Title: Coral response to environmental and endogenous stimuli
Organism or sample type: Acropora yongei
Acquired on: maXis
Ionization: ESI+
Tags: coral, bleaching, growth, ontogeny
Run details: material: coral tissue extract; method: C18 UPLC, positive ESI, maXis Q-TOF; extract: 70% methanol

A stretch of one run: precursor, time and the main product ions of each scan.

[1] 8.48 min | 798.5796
M/Z       intensity
-------------------
107.975   0.094
135.078   0.106
160.123   0.112
163.121   0.103
184.074   1.000
185.079   0.198
215.135   0.094
226.964   0.108
233.915   0.092
265.184   0.095
332.232   0.114
355.065   0.101
411.123   0.112
415.286   0.095
475.270   0.101
643.222   0.105
780.551   0.106
781.555   0.123

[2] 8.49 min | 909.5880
M/Z       intensity
-------------------
106.974   0.647
136.118   0.882
158.966   0.809
240.974   0.632
327.141   0.853
338.900   0.764
381.291   0.897
419.208   0.794
430.927   0.838
444.861   0.691
459.319   0.735
481.041   0.603
504.238   0.676
554.256   0.647
566.893   0.617
684.760   0.603
733.805   1.000
748.738   0.603

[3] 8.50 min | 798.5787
M/Z       intensity
-------------------
124.999   0.135
180.149   0.176
184.075   1.000
185.076   0.196
226.952   0.122
254.928   0.167
288.916   0.125
321.874   0.154
375.303   0.128
393.891   0.192
396.923   0.167
415.277   0.170
430.914   0.141
437.229   0.128
456.853   0.240
783.592   0.151
796.534   0.218
798.568   0.385

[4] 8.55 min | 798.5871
M/Z       intensity
-------------------
134.999   0.092
184.074   1.000
185.073   0.092
200.952   0.097
226.952   0.072
270.977   0.072
375.272   0.092
411.231   0.069
424.903   0.089
436.413   0.080
441.301   0.107
456.852   0.080
526.861   0.075
596.821   0.074
618.856   0.080
622.232   0.112
780.557   0.094
796.548   0.102

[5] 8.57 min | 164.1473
M/Z       intensity
-------------------
105.067   0.136
107.069   0.212
119.066   0.133
120.081   0.158
121.087   0.304
131.081   0.158
134.096   0.725
135.075   0.104
135.103   1.000
136.111   0.190
148.111   0.250
149.118   0.180
150.125   0.196
162.116   0.168
164.145   0.215

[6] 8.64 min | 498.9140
M/Z       intensity
-------------------
103.039   0.202
141.054   0.243
158.962   0.648
177.085   0.227
195.933   0.219
205.046   0.227
226.952   1.000
227.966   0.231
268.024   0.206
293.180   0.239
301.215   0.227
339.148   0.170
342.194   0.223
360.266   0.166
370.875   0.206
496.532   0.174
496.846   0.243
497.356   0.170

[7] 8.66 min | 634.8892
M/Z       intensity
-------------------
135.001   0.176
158.966   0.179
179.183   0.153
226.952   1.000
275.904   0.160
277.173   0.153
283.124   0.227
292.918   0.153
294.962   0.201
304.905   0.188
304.967   0.153
324.217   0.182
411.167   0.172
531.774   0.211
573.375   0.156
576.342   0.169
615.262   0.179
633.382   0.192

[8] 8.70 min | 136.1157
M/Z       intensity
-------------------
91.048    0.136
92.044    0.240
106.064   0.443
106.913   0.057
107.073   0.136
108.070   0.168
110.057   0.133
120.082   1.000
120.886   0.070
121.090   0.997
122.088   0.396
122.998   0.101
132.088   0.279
134.097   0.560

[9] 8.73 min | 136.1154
M/Z       intensity
-------------------
91.052    0.125
103.075   0.113
105.057   0.183
106.066   0.441
107.071   0.055
108.027   0.045
119.074   0.110
120.083   0.732
121.089   1.000
121.116   0.105
122.090   0.083
133.091   0.125
134.099   0.376

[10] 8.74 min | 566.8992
M/Z       intensity
-------------------
119.005   0.110
158.967   0.331
226.951   1.000
228.953   0.100
249.168   0.100
301.924   0.098
304.155   0.128
323.816   0.108
326.144   0.095
347.249   0.130
349.143   0.095
400.173   0.085
456.164   0.093
459.319   0.105
468.862   0.128
503.305   0.103
519.438   0.108
564.333   0.133

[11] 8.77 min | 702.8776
M/Z       intensity
-------------------
200.951   0.142
226.950   1.000
245.939   0.180
294.939   0.206
298.001   0.161
304.936   0.231
364.939   0.158
367.212   0.139
410.856   0.139
447.408   0.127
475.409   0.171
502.871   0.133
559.441   0.133
642.803   0.155
667.857   0.123
699.408   0.152
699.450   0.171
700.472   0.127

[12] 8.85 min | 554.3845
M/Z       intensity
-------------------
97.103    0.689
134.090   0.676
165.089   0.649
200.954   0.689
216.925   0.689
226.953   0.784
227.960   1.000
235.125   0.784
280.898   0.703
288.923   0.703
351.135   0.622
352.896   0.676
378.924   0.892
385.222   0.757
421.910   0.757
432.858   0.838
551.359   0.892
552.622   0.689

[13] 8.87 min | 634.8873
M/Z       intensity
-------------------
158.964   0.166
176.979   0.137
184.978   0.108
226.954   1.000
227.956   0.132
228.962   0.337
263.094   0.118
277.145   0.111
282.909   0.113
294.941   0.313
333.117   0.124
382.827   0.116
430.905   0.134
431.195   0.129
433.222   0.147
532.867   0.121
599.396   0.111
618.262   0.137

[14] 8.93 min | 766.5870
M/Z       intensity
-------------------
158.967   0.156
184.075   1.000
226.952   0.352
226.988   0.228
299.085   0.195
333.957   0.186
336.931   0.189
349.269   0.260
362.928   0.293
404.904   0.166
424.809   0.189
430.904   0.222
439.345   0.186
498.912   0.163
560.863   0.176
572.856   0.173
692.850   0.182
762.463   0.160

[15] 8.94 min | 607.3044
M/Z       intensity
-------------------
110.105   0.396
123.042   0.322
129.056   0.305
158.105   0.316
191.141   0.419
200.951   1.000
203.183   0.299
206.053   0.322
215.176   0.322
231.174   0.322
237.137   0.333
336.933   0.305
337.249   0.379
417.274   0.345
431.300   0.328
540.830   0.310
547.276   0.339
605.404   0.310

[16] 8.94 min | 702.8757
M/Z       intensity
-------------------
133.087   0.107
158.967   0.127
159.977   0.176
226.953   1.000
291.187   0.123
292.924   0.132
296.913   0.111
329.242   0.127
336.193   0.130
362.933   0.141
364.923   0.107
383.244   0.104
431.918   0.118
438.236   0.116
456.201   0.104
464.875   0.123
578.523   0.125
604.449   0.109

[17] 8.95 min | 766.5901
M/Z       intensity
-------------------
86.078    0.148
158.969   0.274
184.074   1.000
185.072   0.131
226.954   0.137
243.939   0.131
250.183   0.142
256.824   0.145
257.833   0.129
267.962   0.142
329.246   0.129
362.926   0.271
384.168   0.151
427.096   0.140
427.129   0.168
430.918   0.162
441.387   0.129
492.884   0.137

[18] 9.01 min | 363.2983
M/Z       intensity
-------------------
107.085   0.047
109.065   0.049
109.105   0.058
119.091   0.049
123.081   0.323
124.087   0.065
131.090   0.058
135.116   0.057
147.113   0.102
148.118   0.053
158.968   0.100
161.127   0.057
168.040   0.047
179.143   1.000
180.146   0.114
205.154   0.053
261.267   0.047
308.231   0.047

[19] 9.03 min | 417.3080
M/Z       intensity
-------------------
146.979   0.201
167.064   0.141
179.142   0.172
191.066   0.211
238.076   0.172
295.228   0.109
319.212   0.166
359.175   0.109
363.289   0.457
363.898   0.061
379.944   0.073
385.274   1.000
386.276   0.163
386.450   0.061
387.286   0.166
391.040   0.077
415.277   0.147

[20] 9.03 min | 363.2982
M/Z       intensity
-------------------
95.085    0.276
107.102   0.160
111.080   0.163
119.087   0.165
121.102   0.195
122.086   0.165
123.082   0.935
124.082   0.333
135.075   0.157
158.964   0.303
161.131   0.160
175.109   0.163
179.142   1.000
180.146   0.312
181.158   0.182
193.162   0.187
205.168   0.214
292.186   0.182

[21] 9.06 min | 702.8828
M/Z       intensity
-------------------
123.084   0.172
158.965   0.144
200.953   0.274
220.147   0.147
226.956   1.000
227.948   0.186
291.908   0.130
294.940   0.186
297.754   0.130
362.932   0.405
363.288   0.130
380.352   0.216
385.211   0.133
427.147   0.152
430.927   0.186
491.225   0.141
632.366   0.139
683.781   0.136

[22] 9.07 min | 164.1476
M/Z       intensity
-------------------
91.054    0.100
116.969   0.123
120.081   0.536
121.081   0.150
122.092   0.125
134.098   0.654
135.105   1.000
136.107   0.165
146.098   0.128
147.078   0.145
148.112   0.311
149.117   0.368
150.121   0.115
162.132   0.178

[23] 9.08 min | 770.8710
M/Z       intensity
-------------------
158.965   0.129
184.073   0.135
185.078   0.170
226.953   1.000
228.962   0.119
270.984   0.135
294.933   0.244
329.250   0.190
362.926   0.391
381.299   0.132
395.908   0.124
427.262   0.114
430.918   0.175
441.116   0.117
465.232   0.114
481.892   0.173
579.251   0.114
639.517   0.117

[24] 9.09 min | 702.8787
M/Z       intensity
-------------------
158.962   0.362
226.951   1.000
242.928   0.110
243.946   0.115
278.880   0.120
283.117   0.153
296.948   0.110
299.085   0.132
333.100   0.130
346.878   0.115
362.916   0.115
362.945   0.149
371.155   0.120
415.886   0.117
430.924   0.125
641.477   0.213
700.519   0.141
701.373   0.122

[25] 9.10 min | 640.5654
M/Z       intensity
-------------------
158.967   0.633
200.950   0.671
229.954   0.633
237.156   0.760
242.940   0.722
268.943   0.645
288.926   0.697
297.204   0.911
304.922   0.785
308.907   0.658
320.850   0.658
394.883   0.798
458.300   1.000
473.878   0.874
501.493   0.671
576.395   0.671
597.833   0.722
606.399   0.658

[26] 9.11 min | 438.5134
M/Z       intensity
-------------------
124.048   0.541
152.070   0.581
168.190   0.865
171.078   0.919
215.267   1.000
222.008   0.689
279.875   0.757
311.146   0.716
315.126   0.554
322.174   0.541
347.122   0.905
366.229   0.784
371.155   0.595
377.191   0.730
392.419   0.797
406.708   0.946
421.272   0.433
437.012   0.460

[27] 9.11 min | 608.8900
M/Z       intensity
-------------------
105.069   0.179
134.997   0.199
200.953   1.000
226.955   0.244
241.203   0.189
249.177   0.203
268.935   0.182
270.981   0.189
336.933   0.278
373.355   0.182
397.081   0.220
403.288   0.189
409.156   0.210
463.337   0.186
536.328   0.189
540.400   0.175
577.365   0.186
605.409   0.186

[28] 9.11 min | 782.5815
M/Z       intensity
-------------------
158.967   0.218
184.073   1.000
185.078   0.162
185.117   0.160
200.960   0.157
226.951   0.229
265.975   0.151
270.977   0.198
295.940   0.138
444.978   0.171
446.896   0.157
467.230   0.160
641.804   0.204
642.929   0.146
705.854   0.185
764.557   0.364
765.568   0.176
778.548   0.361

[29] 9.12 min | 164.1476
M/Z       intensity
-------------------
94.065    0.075
106.065   0.070
107.048   0.040
115.056   0.067
120.082   0.143
121.093   0.095
133.984   0.045
134.096   0.747
135.104   1.000
135.166   0.062
136.107   0.082
137.058   0.035
146.100   0.082
148.115   0.160
149.123   0.175
149.149   0.045
162.106   0.050
162.134   0.080

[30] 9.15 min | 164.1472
M/Z       intensity
-------------------
90.045    0.115
107.077   0.164
117.071   0.122
118.054   0.109
120.081   0.126
121.091   0.200
130.963   0.100
133.075   0.126
134.097   1.000
135.071   0.083
135.105   0.766
136.046   0.068
136.107   0.132
146.098   0.094
147.098   0.100
148.111   0.111
149.119   0.228
164.146   0.122

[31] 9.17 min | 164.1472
M/Z       intensity
-------------------
95.070    0.105
106.066   0.097
120.079   0.250
120.150   0.041
121.094   0.128
133.078   0.111
134.097   0.649
135.103   1.000
136.107   0.309
146.081   0.085
148.112   0.235
149.120   0.293

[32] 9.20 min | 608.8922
M/Z       intensity
-------------------
134.999   0.116
182.895   0.130
200.954   1.000
226.953   0.118
237.106   0.098
270.985   0.132
272.937   0.173
280.901   0.148
310.932   0.114
329.130   0.128
336.932   0.194
393.292   0.189
393.863   0.144
412.839   0.128
561.829   0.146
589.368   0.098
605.348   0.100
606.889   0.105

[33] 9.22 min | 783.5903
M/Z       intensity
-------------------
184.074   0.077
226.951   0.040
393.299   1.000
394.301   0.178
395.303   0.045
413.267   0.365
414.269   0.144
415.271   0.036

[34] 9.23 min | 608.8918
M/Z       intensity
-------------------
136.111   0.161
200.954   1.000
202.959   0.100
226.953   0.135
235.128   0.096
254.889   0.083
265.852   0.109
265.959   0.093
291.238   0.100
315.151   0.098
336.925   0.085
378.932   0.115
391.241   0.089
413.276   0.109
421.293   0.104
473.268   0.102
576.376   0.124
605.410   0.102

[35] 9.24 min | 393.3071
M/Z       intensity
-------------------
115.076   0.122
121.030   0.134
149.025   1.000
149.164   0.072
152.193   0.053
174.132   0.078
281.185   0.106
284.012   0.128
325.106   0.066
327.159   0.162
393.304   0.175

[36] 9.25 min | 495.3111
M/Z       intensity
-------------------
156.948   0.510
158.966   1.000
181.085   0.615
226.956   0.948
241.052   0.427
255.070   0.646
255.125   0.563
263.120   0.573
277.151   0.458
292.190   0.677
315.900   0.583
328.124   0.500
351.139   0.490
356.131   0.375
381.319   0.313
428.200   0.375
433.301   0.563
493.252   0.302

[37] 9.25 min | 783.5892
M/Z       intensity
-------------------
92.963    0.197
184.074   0.452
226.953   0.343
270.971   0.158
301.143   0.188
309.135   0.173
310.859   0.155
310.929   0.170
362.995   0.176
365.152   0.158
393.299   1.000
394.310   0.255
413.264   0.789
414.273   0.349
416.259   0.179
428.216   0.158
437.191   0.161
530.867   0.185

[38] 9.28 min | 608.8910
M/Z       intensity
-------------------
123.037   0.175
135.000   0.153
172.118   0.175
200.952   1.000
226.953   0.130
233.140   0.147
238.958   0.130
306.213   0.119
309.100   0.124
336.930   0.378
337.937   0.141
374.906   0.127
380.872   0.130
509.202   0.136
565.591   0.121
576.888   0.169
606.380   0.144
607.301   0.121

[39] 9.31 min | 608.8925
M/Z       intensity
-------------------
135.012   0.128
157.128   0.217
158.962   0.187
200.953   1.000
226.952   0.181
227.951   0.145
237.165   0.166
265.962   0.148
270.977   0.270
295.208   0.136
334.910   0.142
336.933   0.318
343.166   0.136
389.342   0.166
390.250   0.140
408.278   0.154
605.433   0.140
606.546   0.160

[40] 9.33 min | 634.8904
M/Z       intensity
-------------------
158.965   0.167
209.075   0.107
226.953   1.000
239.047   0.087
243.946   0.161
252.869   0.099
267.122   0.103
294.939   0.089
310.897   0.091
324.873   0.099
374.929   0.091
438.499   0.093
439.508   0.111
528.864   0.109
579.361   0.109
624.821   0.113
631.540   0.091
633.201   0.089

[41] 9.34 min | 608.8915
M/Z       intensity
-------------------
90.976    0.117
120.951   0.114
135.110   0.112
136.109   0.139
137.114   0.114
150.128   0.109
200.955   1.000
202.956   0.112
226.951   0.265
250.177   0.119
260.130   0.141
270.987   0.112
277.178   0.151
318.711   0.136
326.899   0.117
336.923   0.338
461.236   0.112
483.453   0.119

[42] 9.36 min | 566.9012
M/Z       intensity
-------------------
90.978    0.147
156.951   0.109
158.965   0.894
200.954   0.121
209.190   0.138
226.875   0.170
226.954   1.000
229.019   0.106
246.920   0.118
263.214   0.135
279.110   0.181
311.298   0.103
365.133   0.170
393.287   0.106
412.819   0.135
414.292   0.141
431.170   0.135
499.414   0.147

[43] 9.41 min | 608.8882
M/Z       intensity
-------------------
158.971   0.156
200.954   1.000
226.947   0.291
239.965   0.120
244.982   0.171
250.171   0.123
265.962   0.234
268.940   0.132
270.974   0.162
278.163   0.141
330.888   0.135
336.922   0.219
337.937   0.120
425.844   0.138
445.281   0.126
523.228   0.162
607.257   0.153
607.385   0.225

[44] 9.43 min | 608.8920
M/Z       intensity
-------------------
53.954    0.110
107.973   0.106
130.012   0.095
163.076   0.129
200.953   1.000
201.958   0.112
203.186   0.110
226.948   0.266
234.911   0.103
249.146   0.106
277.188   0.099
336.920   0.133
336.944   0.086
360.856   0.105
367.197   0.106
369.160   0.091
414.264   0.101
607.383   0.124

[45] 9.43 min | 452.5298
M/Z       intensity
-------------------
135.004   0.606
158.963   0.788
177.162   0.500
256.296   0.773
301.132   0.333
315.214   0.697
331.217   0.485
345.171   0.864
362.211   0.621
379.262   0.439
385.177   1.000
393.228   0.455
420.868   0.924
427.039   0.470
439.087   0.500
448.524   0.545

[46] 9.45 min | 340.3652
M/Z       intensity
-------------------
96.080    0.123
107.096   0.141
130.123   0.099
135.001   0.116
136.120   0.066
216.919   0.094
228.071   0.127
268.085   0.109
270.309   0.080
279.152   0.109
338.298   0.094
340.361   1.000

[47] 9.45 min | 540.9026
M/Z       intensity
-------------------
132.986   0.117
135.002   0.180
140.077   0.080
158.974   0.188
184.884   0.093
197.975   0.080
200.953   1.000
202.959   0.082
226.952   0.222
235.134   0.098
250.202   0.117
251.087   0.084
254.111   0.135
277.953   0.153
320.868   0.135
470.833   0.115
538.569   0.089
539.341   0.100

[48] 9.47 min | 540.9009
M/Z       intensity
-------------------
135.006   0.151
158.965   0.137
184.891   0.102
190.923   0.107
200.953   1.000
201.959   0.109
226.951   0.095
257.115   0.109
266.095   0.100
280.894   0.102
283.120   0.107
427.220   0.097
471.152   0.088
475.243   0.123
509.282   0.109
538.574   0.081
538.610   0.100
539.306   0.144

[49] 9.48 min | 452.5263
M/Z       intensity
-------------------
162.943   0.154
167.100   0.145
173.116   0.118
200.952   0.091
212.194   0.113
227.254   0.086
228.269   0.081
252.869   0.123
270.316   0.096
325.005   0.091
333.270   0.108
353.140   0.132
382.204   0.078
409.332   0.108
413.255   0.125
414.259   0.108
439.253   0.096
452.520   1.000

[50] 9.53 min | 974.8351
M/Z       intensity
-------------------
158.961   0.175
226.952   1.000
265.956   0.148
323.787   0.223
362.918   0.145
385.101   0.142
443.929   0.160
447.900   0.157
465.404   0.135
498.900   0.139
519.179   0.172
566.885   0.205
582.883   0.172
634.870   0.277
634.903   0.413
702.873   0.178
702.915   0.181
774.767   0.157

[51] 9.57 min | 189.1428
M/Z       intensity
-------------------
93.070    0.130
104.930   0.185
118.060   0.161
122.095   0.173
134.098   1.000
136.005   0.118
136.142   0.100
144.084   0.158
147.105   0.097
148.109   0.106
149.120   0.594
149.957   0.052
158.083   0.179
159.093   0.133
173.108   0.124
174.095   0.133
189.146   0.188

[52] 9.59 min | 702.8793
M/Z       intensity
-------------------
158.968   0.118
226.953   1.000
239.186   0.103
274.221   0.095
292.918   0.087
294.936   0.155
362.932   0.291
364.932   0.100
371.197   0.087
418.406   0.077
430.920   0.182
441.308   0.075
465.220   0.081
491.371   0.080
498.899   0.087
504.332   0.089
511.400   0.110
577.471   0.084

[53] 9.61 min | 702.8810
M/Z       intensity
-------------------
106.950   0.091
158.968   0.286
159.042   0.088
226.952   1.000
238.915   0.086
242.934   0.081
276.939   0.098
288.138   0.088
291.116   0.116
294.936   0.263
327.191   0.084
336.924   0.096
362.930   0.244
366.183   0.105
389.861   0.100
430.921   0.130
515.897   0.082
517.249   0.119

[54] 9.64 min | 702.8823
M/Z       intensity
-------------------
158.966   0.320
200.957   0.078
216.925   0.071
226.952   1.000
270.974   0.085
294.942   0.177
312.295   0.064
362.926   0.249
363.917   0.067
365.932   0.065
366.126   0.075
430.922   0.145
498.836   0.075
503.368   0.067
587.548   0.078
643.499   0.064
695.718   0.087
699.493   0.074

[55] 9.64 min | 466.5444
M/Z       intensity
-------------------
107.969   1.000
129.994   0.436
137.128   0.453
140.962   0.367
147.001   0.479
158.963   0.539
160.927   0.419
162.936   0.299
200.948   0.410
226.958   0.376
242.283   0.402
265.956   0.359
283.844   0.453
328.174   0.427
405.232   0.342
405.817   0.333
449.182   0.547
464.519   0.308

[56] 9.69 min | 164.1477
M/Z       intensity
-------------------
91.058    0.078
107.071   0.074
108.080   0.080
119.075   0.084
120.081   0.207
121.085   0.116
132.080   0.090
133.098   0.064
134.097   1.000
135.104   0.671
136.119   0.071
136.895   0.042
146.094   0.065
147.090   0.072
148.113   0.216
149.120   0.238
164.145   0.139

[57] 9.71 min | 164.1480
M/Z       intensity
-------------------
94.063    0.073
106.075   0.088
106.906   0.076
107.079   0.100
108.082   0.085
116.062   0.085
120.081   0.307
121.081   0.040
134.076   0.055
134.096   0.910
135.106   1.000
135.131   0.038
136.110   0.473
137.114   0.076
146.094   0.090
148.111   0.344
149.121   0.193
152.193   0.066

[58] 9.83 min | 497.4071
M/Z       intensity
-------------------
140.957   0.085
158.964   1.000
159.972   0.102
162.946   0.085
226.954   0.389
245.272   0.109
268.301   0.100
293.136   0.089
294.938   0.109
295.088   0.100
371.246   0.085
372.263   0.096
383.283   0.132
423.235   0.085
441.826   0.094
450.118   0.100
455.321   0.136
490.973   0.094

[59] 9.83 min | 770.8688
M/Z       intensity
-------------------
123.937   0.131
135.008   0.131
226.954   0.941
228.959   0.129
237.119   0.188
268.128   0.137
294.943   0.320
362.927   1.000
363.936   0.165
379.920   0.155
430.912   0.459
430.949   0.147
438.290   0.131
565.330   0.129
588.807   0.144
596.369   0.144
683.478   0.160
768.560   0.139

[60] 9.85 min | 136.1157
M/Z       intensity
-------------------
92.056    0.077
93.070    0.124
97.085    0.045
104.047   0.058
105.069   0.058
106.066   0.397
107.073   0.064
108.064   0.046
108.080   0.052
118.064   0.046
119.065   0.057
120.082   0.463
121.088   1.000
122.093   0.273
123.097   0.056
132.075   0.070
134.096   0.238
136.113   0.337
